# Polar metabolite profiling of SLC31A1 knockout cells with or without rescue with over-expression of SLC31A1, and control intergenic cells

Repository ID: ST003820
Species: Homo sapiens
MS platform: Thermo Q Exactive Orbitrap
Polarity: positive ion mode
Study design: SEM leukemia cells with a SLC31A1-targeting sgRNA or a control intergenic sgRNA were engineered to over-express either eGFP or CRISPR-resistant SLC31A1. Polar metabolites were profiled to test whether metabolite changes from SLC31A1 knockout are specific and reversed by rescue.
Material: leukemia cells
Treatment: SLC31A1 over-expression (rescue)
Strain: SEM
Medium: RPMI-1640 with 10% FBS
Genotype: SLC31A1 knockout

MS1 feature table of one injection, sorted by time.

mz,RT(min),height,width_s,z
202.155,9.68,6.9e5,19,-
142.061,9.68,6.4e5,8,-
231.061,9.68,3.3e5,8,-
150.076,9.68,2.9e5,6,-
202.082,9.68,2.8e5,8,-
144.065,9.68,2.6e5,13,-
244.093,9.68,2.3e5,14,-
431.385,9.68,2.1e5,13,-
84.081,9.68,2.0e5,29,-
250.093,9.71,2.4e6,10,-
245.167,9.71,1.5e6,11,3
252.108,9.71,1.4e6,8,-
118.061,9.71,1.3e6,11,-
215.066,9.71,1.2e6,10,-
425.044,9.71,1.0e6,11,-
199.144,9.71,1.0e6,8,-
248.113,9.71,6.8e5,16,-
363.187,9.71,6.6e5,10,-
274.103,9.71,3.0e5,24,-
128.107,9.71,2.9e5,43,-
145.061,9.71,2.9e5,18,-
247.140,9.74,3.5e6,13,-
538.134,9.74,1.1e6,10,-
238.045,9.74,9.2e5,10,-
89.107,9.74,8.2e5,45,-
257.148,9.74,4.5e5,6,-
98.984,9.76,2.5e6,5,-
86.096,9.76,2.0e6,6,-
320.037,9.76,6.5e5,6,-
395.161,9.79,3.5e6,19,-
222.029,9.79,2.8e6,21,-
110.057,9.79,1.4e6,13,-
198.053,9.79,1.3e6,10,-
788.615,9.79,8.9e5,22,-
516.152,9.79,4.8e5,10,-
184.057,9.82,2.5e6,16,-
184.094,9.82,2.2e6,13,-
367.246,9.82,1.6e6,14,-
582.210,9.82,1.2e6,13,-
148.067,9.84,2.9e6,14,-
366.024,9.84,2.3e6,18,-
184.055,9.84,2.2e6,14,-
149.057,9.84,1.7e6,14,-
264.054,9.84,1.4e6,22,-
166.026,9.84,1.2e6,21,-
184.134,9.84,1.2e6,19,-
344.195,9.84,1.2e6,10,-
184.013,9.84,1.1e6,18,-
537.042,9.84,1.0e6,32,-
71.073,9.84,8.3e5,14,-
148.013,9.84,7.1e5,16,-
91.735,9.84,5.7e5,18,-
154.074,9.87,3.7e6,14,-
389.121,9.87,3.5e6,13,-
183.801,9.87,9.9e5,10,-
140.011,9.87,9.0e5,19,-
353.096,9.87,8.4e5,13,-
136.064,9.87,6.9e5,18,-
184.092,9.90,3.2e6,14,-
184.089,9.90,3.1e6,16,-
184.045,9.90,2.8e6,18,-
86.096,9.90,2.7e6,13,-
367.115,9.90,2.6e6,8,-
184.100,9.90,2.3e6,14,-
148.065,9.90,1.6e6,21,-
131.034,9.90,1.0e6,14,-
184.347,9.90,9.2e5,18,-
399.074,9.90,8.7e5,16,-
288.047,9.90,8.7e5,19,-
91.784,9.90,6.3e5,16,-
85.028,9.90,6.2e5,16,-
148.108,9.92,9.6e5,14,-
284.032,9.92,8.6e5,25,-
118.050,9.92,8.5e5,8,-
428.109,9.95,2.1e6,14,-
184.096,9.95,2.1e6,11,-
340.028,9.98,2.7e6,21,1
355.011,9.98,1.3e6,13,-
263.050,10.00,2.0e6,27,-
174.076,10.00,9.4e5,18,-
336.140,10.00,5.1e5,13,-
176.103,10.03,3.9e6,13,-
710.117,10.03,1.2e6,8,-
336.090,10.03,7.4e5,14,-
159.076,10.05,3.0e6,14,-
405.198,10.05,6.4e5,8,-
161.092,10.05,4.2e5,10,-
378.069,10.05,3.4e5,10,-
134.117,10.08,3.2e6,8,-
162.076,10.08,2.2e6,11,-
144.065,10.08,1.0e6,30,-
349.018,10.08,4.5e5,11,-
155.107,10.08,4.2e5,67,-
166.097,10.08,3.4e5,80,-
716.157,10.08,3.3e5,10,-
181.007,10.08,2.9e5,19,-
285.119,10.08,2.9e5,8,-
261.108,10.08,2.5e5,26,-
549.033,10.08,2.1e5,8,-
527.052,10.11,3.7e6,13,1
315.080,10.11,1.8e6,10,-
190.071,10.11,1.8e6,30,-
173.021,10.11,1.5e6,13,-
139.055,10.11,1.4e6,13,-
346.009,10.11,1.2e6,13,-
491.033,10.11,1.0e6,13,-
88.039,10.11,8.5e5,14,-
293.098,10.11,8.0e5,10,-
184.046,10.11,6.0e5,6,-
543.025,10.11,4.8e5,13,-
786.601,10.11,4.7e5,18,-
761.589,10.11,4.4e5,27,-
789.619,10.11,3.8e5,11,-
129.066,10.11,3.5e5,131,-
101.071,10.11,3.3e5,56,-
136.097,10.11,3.2e5,11,-
315.264,10.11,2.9e5,50,-
932.098,10.11,2.8e5,6,-
490.177,10.11,2.8e5,13,-
128.071,10.11,2.6e5,30,-
100.039,10.11,2.5e5,37,-
170.058,10.11,2.3e5,27,-
274.103,10.11,2.2e5,19,-
120.102,10.13,2.5e6,29,-
306.075,10.13,1.9e6,14,-
216.098,10.13,1.6e6,13,-
234.077,10.13,6.4e5,43,-
238.092,10.13,5.1e5,32,-
184.143,10.13,4.3e5,10,-
95.060,10.13,3.8e5,35,-
115.075,10.13,3.6e5,40,-
172.060,10.13,3.4e5,18,-
128.082,10.13,3.4e5,19,-
234.108,10.13,3.2e5,11,-
102.091,10.13,3.0e5,21,-
126.066,10.13,2.9e5,152,-
116.082,10.13,2.6e5,32,-
210.087,10.13,2.6e5,16,-
199.071,10.13,2.3e5,35,-
321.054,10.16,1.3e6,14,-
111.055,10.16,9.1e5,22,-
256.094,10.16,7.8e5,34,-
450.019,10.16,7.6e5,13,-
287.233,10.16,5.6e5,160,-
448.048,10.16,4.8e5,14,-
295.150,10.16,4.0e5,18,-
192.098,10.16,3.5e5,8,-
162.087,10.16,3.2e5,10,-
127.098,10.16,3.0e5,24,-
96.081,10.16,2.9e5,447,-
468.017,10.16,2.9e5,13,-
225.087,10.16,2.0e5,8,-
271.104,10.19,8.3e5,13,-
293.134,10.19,8.0e5,13,-
117.066,10.19,4.9e5,30,-
128.034,10.19,3.6e5,59,-
257.077,10.19,3.2e5,16,-
291.130,10.19,2.7e5,8,-
304.051,10.19,2.6e5,10,-
143.081,10.19,2.2e5,159,-
134.081,10.19,2.0e5,13,-
120.065,10.21,2.5e6,11,-
319.114,10.21,2.5e6,13,1
489.115,10.21,2.1e6,13,1
208.082,10.21,8.7e5,30,-
277.150,10.21,8.3e5,14,-
343.296,10.21,5.3e5,102,-
175.071,10.21,5.3e5,16,-
280.102,10.21,4.8e5,18,-
258.662,10.21,3.0e5,21,-
489.188,10.21,2.8e5,11,-
172.072,10.21,2.3e5,13,-
492.035,10.21,2.3e5,8,-
348.070,10.21,2.1e5,10,-
156.138,10.21,2.1e5,453,-
310.113,10.24,2.7e6,14,1
165.088,10.24,2.1e6,43,-
275.135,10.24,8.7e5,14,-
292.102,10.24,8.4e5,13,-
118.065,10.24,6.1e5,110,-
287.087,10.24,5.0e5,16,-
431.073,10.24,4.5e5,10,-
232.081,10.24,3.8e5,14,-
294.054,10.24,3.6e5,80,-
166.078,10.24,3.5e5,14,-
577.091,10.24,3.5e5,14,-
273.119,10.24,2.7e5,16,-
189.087,10.24,2.6e5,46,-
105.110,10.24,2.6e5,18,-
389.185,10.24,2.1e5,19,-
197.056,10.24,2.1e5,14,-
442.037,10.24,2.1e5,16,-
259.092,10.27,2.6e6,18,1
156.077,10.27,2.6e6,43,1
207.134,10.27,7.9e5,26,-
112.050,10.27,3.9e5,24,-
146.092,10.27,3.6e5,32,-
194.066,10.27,2.7e5,61,-
214.180,10.27,2.5e5,238,-
83.060,10.29,3.8e6,222,-
